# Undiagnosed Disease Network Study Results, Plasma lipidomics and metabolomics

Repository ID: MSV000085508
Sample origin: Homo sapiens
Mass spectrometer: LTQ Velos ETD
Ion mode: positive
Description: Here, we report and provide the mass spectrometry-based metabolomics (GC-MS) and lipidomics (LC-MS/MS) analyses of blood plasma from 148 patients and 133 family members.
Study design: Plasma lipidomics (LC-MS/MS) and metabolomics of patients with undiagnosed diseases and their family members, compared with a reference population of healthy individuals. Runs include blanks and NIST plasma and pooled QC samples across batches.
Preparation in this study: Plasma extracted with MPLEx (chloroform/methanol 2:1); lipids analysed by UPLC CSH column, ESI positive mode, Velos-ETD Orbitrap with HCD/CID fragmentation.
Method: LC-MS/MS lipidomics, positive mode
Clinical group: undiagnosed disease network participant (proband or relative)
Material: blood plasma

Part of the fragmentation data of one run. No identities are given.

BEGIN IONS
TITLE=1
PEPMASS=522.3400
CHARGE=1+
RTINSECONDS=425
104.1068 49
105.1102 17
106.1108 3
124.9996 2
167.9798 12
184.0733 100
185.0770 42
186.0777 27
339.2804 2
458.4071 2
461.2040 56
479.2147 2
486.4031 2
504.3357 13
522.3453 32
END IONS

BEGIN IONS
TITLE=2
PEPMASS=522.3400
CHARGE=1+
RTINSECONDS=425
184.0575 14
185.1668 7
186.0635 4
461.2173 57
462.2856 3
468.4255 3
485.3592 2
486.4762 4
502.3027 4
504.3371 100
END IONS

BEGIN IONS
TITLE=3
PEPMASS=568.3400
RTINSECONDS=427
104.1068 2
146.9818 73
363.2893 30
385.2715 17
509.2637 100
568.3376 28
END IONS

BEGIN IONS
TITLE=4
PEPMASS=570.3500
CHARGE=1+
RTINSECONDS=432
184.0610 75
184.9055 2
371.2583 3
509.3720 4
510.2871 23
511.2797 13
551.6039 3
552.4068 100
553.4114 13
END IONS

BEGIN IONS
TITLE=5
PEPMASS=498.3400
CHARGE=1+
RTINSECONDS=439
104.1068 3
184.0732 100
185.0769 40
186.0777 34
480.3373 3
498.3465 3
END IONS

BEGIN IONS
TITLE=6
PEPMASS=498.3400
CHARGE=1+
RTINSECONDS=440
184.0614 84
185.0639 37
186.0833 22
478.3905 5
479.3816 36
480.3440 100
END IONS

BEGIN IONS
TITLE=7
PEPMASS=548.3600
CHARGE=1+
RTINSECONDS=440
104.1068 42
105.1100 12
184.0734 100
185.0770 38
186.0778 25
530.3513 9
548.3619 22
END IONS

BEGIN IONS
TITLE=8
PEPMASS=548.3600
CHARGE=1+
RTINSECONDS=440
184.0158 28
185.0051 10
186.0078 5
528.3311 4
529.3547 66
530.3274 100
END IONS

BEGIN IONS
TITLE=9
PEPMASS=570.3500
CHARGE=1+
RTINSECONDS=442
104.1068 55
184.0733 100
258.1102 2
510.2672 14
511.2704 9
552.3456 9
570.3557 16
END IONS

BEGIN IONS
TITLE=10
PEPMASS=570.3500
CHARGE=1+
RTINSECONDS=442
184.0845 18
510.3147 11
511.3137 6
552.3725 100
553.3737 3
END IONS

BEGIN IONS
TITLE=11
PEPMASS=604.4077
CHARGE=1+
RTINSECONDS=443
517.4901 2
518.4507 3
519.3563 43
546.3574 100
572.6089 3
586.6073 10
587.5764 4
END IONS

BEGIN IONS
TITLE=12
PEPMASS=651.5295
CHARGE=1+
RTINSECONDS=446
184.0392 59
185.0738 9
200.1957 6
203.2100 7
219.1646 51
364.2505 6
371.1869 8
487.1744 8
488.3657 18
518.3476 13
531.5443 7
534.4911 7
561.4662 8
566.3481 21
568.5979 15
569.3419 62
575.3141 9
589.7917 16
590.4048 7
591.2636 64
593.3412 69
595.2780 89
601.4251 7
607.4691 16
615.6334 9
619.5142 72
633.4639 100
634.3220 26
END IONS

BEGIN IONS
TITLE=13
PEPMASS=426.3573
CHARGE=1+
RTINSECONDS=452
135.0952 2
153.0873 2
157.0409 6
163.1991 2
167.1504 2
181.1328 3
191.1593 2
195.2428 3
227.1651 5
241.1315 11
247.2375 14
255.2405 14
265.2393 31
269.1711 20
283.1818 26
297.1708 22
311.2674 16
325.2322 7
367.2765 100
END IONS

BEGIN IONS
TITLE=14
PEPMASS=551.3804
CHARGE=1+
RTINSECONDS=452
146.9818 100
346.3333 57
368.3149 5
492.3074 95
551.3817 19
END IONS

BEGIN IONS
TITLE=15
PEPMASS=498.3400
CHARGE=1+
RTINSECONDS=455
104.1068 42
105.1101 13
184.0733 100
185.0769 39
186.0777 24
315.2802 2
480.3353 8
498.3459 14
END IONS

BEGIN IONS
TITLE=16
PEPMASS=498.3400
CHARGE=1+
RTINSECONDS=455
104.0743 8
105.0755 4
184.0416 32
185.0402 13
186.0638 7
478.3625 5
479.3338 87
480.3224 100
END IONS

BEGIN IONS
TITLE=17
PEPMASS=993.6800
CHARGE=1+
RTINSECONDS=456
104.1068 64
105.1101 12
124.9996 3
184.0733 100
185.0771 20
186.0779 6
258.1103 3
478.3293 8
479.3325 11
480.3358 7
496.3401 46
497.3433 69
498.3460 47
END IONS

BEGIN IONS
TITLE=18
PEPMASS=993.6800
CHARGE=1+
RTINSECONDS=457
478.3085 12
479.3158 15
480.3225 10
496.3593 69
497.3290 100
498.3188 60
510.3234 6
511.3733 7
512.3539 4
599.4426 18
600.4245 32
601.4245 31
END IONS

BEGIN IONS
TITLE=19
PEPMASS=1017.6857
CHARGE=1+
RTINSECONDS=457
104.1068 15
124.9998 3
184.0732 100
478.3293 5
496.3398 26
522.3553 7
END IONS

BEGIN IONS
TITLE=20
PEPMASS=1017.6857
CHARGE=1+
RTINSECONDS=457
478.3550 15
496.3633 95
504.3561 11
510.4080 8
522.3619 100
536.3831 6
625.4658 39
679.3807 7
958.7005 3
END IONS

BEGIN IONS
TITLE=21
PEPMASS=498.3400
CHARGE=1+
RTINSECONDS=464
104.1068 45
105.1101 16
124.9996 2
184.0732 100
185.0770 40
186.0777 33
315.2801 2
480.3352 11
498.3461 17
END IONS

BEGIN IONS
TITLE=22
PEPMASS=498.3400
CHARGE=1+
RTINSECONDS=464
104.0984 5
105.1119 2
184.0772 19
185.0832 8
186.0859 5
478.3798 4
479.3875 19
480.3682 100
END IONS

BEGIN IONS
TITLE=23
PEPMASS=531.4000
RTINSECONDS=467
104.1068 47
105.1102 14
184.0733 100
185.0771 39
186.0778 28
513.3947 16
531.4038 61
END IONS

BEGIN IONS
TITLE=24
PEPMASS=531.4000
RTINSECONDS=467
184.0453 28
185.0464 10
186.0544 6
511.3983 4
512.4263 53
513.3855 100
END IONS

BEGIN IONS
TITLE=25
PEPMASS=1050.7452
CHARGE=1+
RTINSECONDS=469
104.1068 58
124.9998 3
184.0733 100
258.1103 3
504.3450 9
511.3889 10
522.3556 50
529.3995 50
END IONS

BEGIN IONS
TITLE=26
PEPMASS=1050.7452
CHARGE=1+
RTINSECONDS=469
504.3203 15
511.3515 16
522.3268 96
523.3109 3
528.6046 4
529.3776 100
536.3259 8
543.3917 6
625.3996 33
631.7888 3
632.4957 31
991.7125 2
END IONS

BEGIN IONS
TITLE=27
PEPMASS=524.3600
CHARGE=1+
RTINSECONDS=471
184.0869 20
185.0642 9
186.0420 5
504.4114 4
505.3644 23
506.3631 100
END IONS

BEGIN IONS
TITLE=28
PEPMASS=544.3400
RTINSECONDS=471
104.1068 44
146.9817 4
339.2896 2
485.2636 100
544.3370 18
END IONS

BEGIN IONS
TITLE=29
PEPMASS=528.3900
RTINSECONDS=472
104.1068 39
184.0732 100
258.1108 2
510.3824 10
528.3935 51
END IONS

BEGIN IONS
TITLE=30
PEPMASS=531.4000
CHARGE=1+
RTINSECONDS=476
104.1068 43
105.1101 14
184.0733 100
185.0770 36
186.0778 24
348.3403 3
470.2633 11
513.3929 12
531.4007 24
END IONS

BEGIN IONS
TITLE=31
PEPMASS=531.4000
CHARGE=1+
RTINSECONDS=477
184.0193 13
185.0831 6
186.0472 4
390.2596 5
470.1903 13
511.3232 3
513.3578 100
END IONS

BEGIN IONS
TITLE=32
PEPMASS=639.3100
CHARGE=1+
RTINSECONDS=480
337.0234 5
338.0269 5
339.0286 4
393.0862 7
394.0892 12
395.0914 10
470.1213 3
471.1223 4
525.1788 3
526.1833 18
527.1860 39
582.2460 23
583.2487 100
639.3108 10
END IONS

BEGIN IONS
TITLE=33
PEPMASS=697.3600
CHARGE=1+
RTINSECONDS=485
637.3495 100
638.3967 50
659.4383 4
679.4761 4
END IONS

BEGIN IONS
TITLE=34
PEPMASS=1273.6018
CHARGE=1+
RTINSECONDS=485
123.9812 3
190.7687 4
214.1105 3
254.3131 4
255.2128 4
337.0205 5
393.0862 11
415.2604 4
434.0655 4
469.0831 5
488.3307 4
525.1749 27
526.1489 5
581.2422 100
597.3830 3
625.3464 4
637.3026 22
655.5806 4
665.1746 3
972.4532 4
988.1494 4
1175.9515 3
1196.2914 3
END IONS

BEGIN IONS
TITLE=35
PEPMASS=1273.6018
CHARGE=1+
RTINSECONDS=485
469.1640 3
525.1551 15
581.2215 45
637.2881 100
END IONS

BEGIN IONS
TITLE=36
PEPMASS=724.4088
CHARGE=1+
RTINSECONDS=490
397.1576 3
454.1877 3
499.2262 3
581.5342 2
621.4051 2
637.2949 100
639.3973 5
664.3726 4
665.5151 3
690.5359 5
692.4905 3
706.5754 2
END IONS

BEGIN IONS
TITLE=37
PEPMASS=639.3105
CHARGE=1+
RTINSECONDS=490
337.0243 3
338.0262 3
339.0284 3
393.0856 4
394.0895 8
395.0917 8
471.1231 2
525.1770 2
526.1837 15
527.1863 32
582.2463 21
583.2491 100
639.3116 15
END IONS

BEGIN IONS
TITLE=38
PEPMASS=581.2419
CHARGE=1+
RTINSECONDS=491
147.1169 5
189.1641 2
239.0469 5
295.1092 3
337.0238 28
393.0863 43
469.1177 19
525.1804 85
581.2427 100
END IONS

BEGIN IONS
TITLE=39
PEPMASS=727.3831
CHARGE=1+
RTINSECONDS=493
245.0943 2
283.1087 3
313.1194 6
369.1822 35
370.1870 4
469.0869 3
557.2064 19
613.2693 78
614.2734 18
669.3314 100
670.3354 25
727.3834 5
END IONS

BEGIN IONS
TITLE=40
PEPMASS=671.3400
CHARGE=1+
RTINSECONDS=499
181.0261 20
182.0293 5
189.0308 2
227.0466 2
245.0932 4
246.0975 4
283.1096 7
284.1127 7
285.1148 3
313.1199 17
314.1229 18
315.1252 10
354.1888 2
369.1822 44
370.1859 68
371.1885 44
502.1517 3
503.1519 2
557.2068 7
558.2097 32
559.2123 48
613.2704 5
614.2716 48
615.2750 100
671.3347 53
END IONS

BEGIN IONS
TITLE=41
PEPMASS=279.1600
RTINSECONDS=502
123.0400 7
137.1115 6
147.0748 2
148.9854 24
151.0399 6
161.0601 2
165.1608 5
167.0987 2
177.1493 3
181.0678 4
187.1306 3
191.0966 4
195.1638 7
205.0031 100
209.1321 8
219.1823 3
223.1190 6
233.2134 4
243.2193 19
261.1720 32
END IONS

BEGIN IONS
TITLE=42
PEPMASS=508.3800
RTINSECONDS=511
104.0751 100
124.9623 2
184.0573 15
199.0758 2
325.3105 2
431.3612 6
449.3047 9
490.4039 18
END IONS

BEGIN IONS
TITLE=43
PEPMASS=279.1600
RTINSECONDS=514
81.1135 3
137.1287 6
149.1124 21
151.1187 5
163.1839 3
173.2056 3
179.2035 3
181.2277 4
193.1869 2
195.1824 5
205.0698 100
205.9229 3
209.1865 8
219.1919 4
223.2649 6
261.2405 29
END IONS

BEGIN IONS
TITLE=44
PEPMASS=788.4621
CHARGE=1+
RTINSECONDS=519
184.0732 4
189.0308 4
241.0625 12
245.0936 18
301.1563 3
371.1982 4
401.2084 100
701.3574 9
END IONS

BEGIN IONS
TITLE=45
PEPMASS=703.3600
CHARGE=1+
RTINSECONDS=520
101.0596 3
189.0311 24
190.0343 6
191.0363 3
241.0628 28
242.0660 19
243.0678 7
245.0936 51
246.0974 35
247.0989 14
301.1563 2
302.1599 3
316.1406 2
372.2018 3
401.2089 55
402.2125 100
403.2149 93
703.3689 3
END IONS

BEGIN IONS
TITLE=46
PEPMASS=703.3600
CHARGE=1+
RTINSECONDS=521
189.0336 3
241.0621 3
245.0852 4
246.1010 3
371.1928 2
372.2248 2
401.2928 67
402.2364 100
403.2141 60
646.3638 5
647.3589 7
END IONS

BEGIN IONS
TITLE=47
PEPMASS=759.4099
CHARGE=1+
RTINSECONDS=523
115.0979 2
130.8950 2
142.1265 2
189.0306 5
219.9816 2
241.0620 12
245.0941 17
262.1500 2
309.7481 2
328.3424 2
401.2084 100
426.3475 3
701.3577 12
END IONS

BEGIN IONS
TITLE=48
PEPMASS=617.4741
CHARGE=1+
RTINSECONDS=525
319.2673 1
335.1681 1
337.1875 27
338.2384 2
339.2015 61
557.3627 1
599.4565 5
617.4697 100
END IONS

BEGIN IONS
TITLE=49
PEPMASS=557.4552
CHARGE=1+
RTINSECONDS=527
279.1609 2
359.2143 1
369.2786 3
383.4135 1
385.2457 1
387.3616 1
395.3070 1
397.2781 1
401.4008 1
409.4360 1
415.2918 3
423.3177 2
437.4011 1
441.3631 1
445.3093 1
455.3723 1
459.2963 1
473.4385 1
487.4597 2
499.4165 2
503.4089 3
521.4162 24
522.5156 3
539.4055 38
540.4183 5
548.8339 2
549.4968 1
557.4629 100
END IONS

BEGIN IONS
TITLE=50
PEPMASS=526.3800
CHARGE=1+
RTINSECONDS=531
104.1068 4
184.0734 100
185.0770 39
186.0778 29
508.3683 4
526.3817 4
END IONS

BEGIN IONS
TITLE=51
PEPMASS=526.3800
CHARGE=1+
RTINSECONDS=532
184.0770 66
185.0869 33
186.0897 20
506.4754 4
508.4197 100
509.3810 4
END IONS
